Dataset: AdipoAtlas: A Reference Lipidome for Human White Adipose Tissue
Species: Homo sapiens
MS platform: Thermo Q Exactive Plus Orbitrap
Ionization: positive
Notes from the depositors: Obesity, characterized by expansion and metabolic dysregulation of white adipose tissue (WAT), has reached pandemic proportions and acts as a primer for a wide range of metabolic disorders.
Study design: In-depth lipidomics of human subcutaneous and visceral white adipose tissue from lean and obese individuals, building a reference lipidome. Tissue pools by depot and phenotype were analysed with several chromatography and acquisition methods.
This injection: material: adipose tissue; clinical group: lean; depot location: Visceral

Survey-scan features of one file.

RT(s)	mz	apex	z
575	157.975	2.2e6	-
575	159.970	7.8e5	-
575	175.986	5.6e5	-
575	211.013	5.4e5	-
577	151.098	1.7e6	-
577	165.114	9.9e5	-
578	161.082	1.0e6	1
579	163.098	3.3e6	-
580	161.082	1.2e6	-
580	165.077	1.1e6	-
580	152.082	8.3e5	-
580	175.098	6.3e5	-
582	165.051	2.9e6	1
582	606.370	2.0e6	2
582	200.997	1.7e6	-
582	628.383	7.5e5	2
582	180.979	6.6e5	-
582	158.154	5.8e5	1
582	211.013	5.6e5	-
582	222.005	5.4e5	-
582	594.378	5.1e5	2
582	454.284	5.0e5	3
583	216.086	3.5e6	-
583	223.064	8.5e5	-
583	214.085	5.5e5	-
584	214.086	5.6e5	-
584	165.077	1.5e6	1
584	161.082	1.3e6	1
584	156.077	6.2e5	-
584	175.098	6.2e5	-
586	672.410	3.4e6	2
586	650.397	3.4e6	2
586	606.370	1.1e6	2
586	165.114	7.6e5	-
586	594.378	5.1e5	2
586	152.082	5.9e5	-
591	151.098	1.3e6	-
592	650.898	2.1e6	-
592	673.413	1.1e6	-
592	165.077	1.4e6	-
